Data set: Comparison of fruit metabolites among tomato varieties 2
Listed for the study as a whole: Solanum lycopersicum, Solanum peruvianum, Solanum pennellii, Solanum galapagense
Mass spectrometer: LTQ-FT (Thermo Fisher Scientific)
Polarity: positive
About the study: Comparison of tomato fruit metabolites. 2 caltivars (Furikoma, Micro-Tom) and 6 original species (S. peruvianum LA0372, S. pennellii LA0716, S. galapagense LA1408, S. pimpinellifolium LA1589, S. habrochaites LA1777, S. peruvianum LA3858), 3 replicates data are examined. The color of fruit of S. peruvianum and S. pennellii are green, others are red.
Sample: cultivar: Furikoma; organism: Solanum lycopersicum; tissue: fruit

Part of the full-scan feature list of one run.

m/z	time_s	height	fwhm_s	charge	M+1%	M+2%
810.447	2029	6.2e3	59	-	-	-
810.874	2031	9.6e3	18	-	-	-
207.159	2035	8.8e3	15	-	-	-
610.213	2035	7.1e3	43	-	-	-
833.517	2035	5.6e3	28	-	-	-
470.357	2037	1.0e4	13	-	-	-
541.616	2039	1.2e4	41	-	-	-
787.606	2039	1.0e4	46	-	-	-
812.420	2039	9.9e3	24	-	-	-
266.229	2044	2.9e4	13	-	-	-
995.455	2044	1.5e4	9	-	-	-
387.180	2046	3.2e4	11	-	-	-
287.162	2046	2.6e4	18	-	-	-
762.211	2046	2.0e4	7	-	-	-
382.029	2046	1.6e4	115	-	-	-
764.208	2046	1.5e4	12	-	-	-
1495.806	2046	9.6e3	11	-	-	-
1123.642	2046	7.7e3	11	-	-	-
404.207	2048	2.6e4	11	-	-	-
336.275	2048	1.5e4	16	-	-	-
379.032	2048	7.0e3	32	-	-	-
249.204	2050	3.3e4	16	-	-	-
198.185	2051	1.0e4	33	-	-	-
266.227	2051	7.1e3	9	-	-	-
541.281	2053	3.0e4	26	-	-	-
380.036	2053	1.2e4	32	-	-	-
379.043	2053	5.8e3	14	-	-	-
835.533	2055	9.9e3	16	-	-	-
324.207	2057	8.1e3	25	-	-	-
810.601	2057	6.9e3	39	-	-	-
378.046	2057	5.0e3	12	-	-	-
546.278	2058	1.1e4	35	-	-	-
810.874	2058	9.9e3	24	-	-	-
207.159	2058	8.8e3	10	-	-	-
391.284	2058	8.5e3	27	-	-	-
1101.660	2060	8.7e3	10	-	-	-
142.097	2062	3.3e4	22	-	-	-
254.084	2062	9.1e3	11	-	-	-
810.450	2062	5.7e3	12	-	-	-
610.211	2065	1.0e4	34	-	-	-
223.401	2065	9.5e3	31	-	-	-
673.480	2067	1.1e4	25	-	-	-
294.112	2068	3.4e4	7	-	-	-
833.517	2068	9.8e3	10	-	-	-
250.209	2068	9.5e3	33	-	-	-
541.280	2070	2.3e4	15	-	-	-
435.251	2070	9.8e3	45	-	-	-
810.900	2072	3.5e4	264	-	-	-
1125.683	2072	1.2e4	27	-	-	-
818.914	2073	1.5e4	39	-	-	-
1124.647	2073	6.7e3	33	-	-	-
1101.661	2075	1.0e4	33	-	-	-
810.398	2076	3.6e4	175	-	-	-
470.356	2076	1.9e4	11	-	-	-
382.029	2081	1.6e4	15	-	-	-
1103.702	2081	1.4e4	38	-	-	-
143.118	2081	9.1e3	17	-	-	-
811.437	2081	6.5e3	48	-	-	-
381.035	2083	2.4e4	56	-	-	-
625.276	2083	6.5e3	34	-	-	-
415.198	2085	9.4e3	16	-	-	-
198.185	2087	1.0e4	11	-	-	-
812.419	2087	7.8e3	19	-	-	-
380.042	2087	4.9e3	18	-	-	-
382.029	2089	1.5e4	50	-	-	-
756.555	2089	1.0e4	42	-	-	-
469.347	2089	8.7e3	28	-	-	-
311.995	2089	5.7e3	23	-	-	-
784.617	2089	5.0e3	23	-	-	-
381.036	2093	2.1e4	20	-	-	-
789.548	2093	6.3e3	20	-	-	-
142.098	2098	3.5e4	14	-	-	-
810.951	2098	6.3e3	43	-	-	-
308.001	2100	1.4e4	16	-	-	-
143.060	2100	8.5e3	12	-	-	-
818.390	2102	4.7e3	16	-	-	-
1102.700	2108	3.4e4	1094	-	-	-
394.320	2108	7.4e3	16	-	-	-
142.098	2110	2.8e4	20	-	-	-
540.604	2110	1.9e4	89	-	-	-
207.159	2110	1.0e4	20	-	-	-
235.185	2110	5.4e3	18	-	-	-
308.001	2112	1.8e4	10	-	-	-
785.608	2112	5.9e3	27	-	-	-
742.540	2114	1.0e4	29	-	-	-
758.542	2116	5.8e3	35	-	-	-
469.361	2118	6.2e3	31	-	-	-
540.955	2120	6.4e3	47	-	-	-
142.098	2122	2.9e4	23	-	-	-
224.186	2122	1.3e4	16	-	-	-
1253.528	2124	6.3e3	18	-	-	-
833.519	2126	8.1e3	23	-	-	-
786.575	2126	5.4e3	23	-	-	-
380.042	2126	5.0e3	12	-	-	-
308.001	2128	1.7e4	23	-	-	-
377.046	2128	5.9e3	29	-	-	-
391.285	2128	5.6e3	12	-	-	-
470.357	2130	1.3e4	65	-	-	-
784.603	2130	1.0e4	21	-	-	-
309.998	2132	1.9e4	47	-	-	-
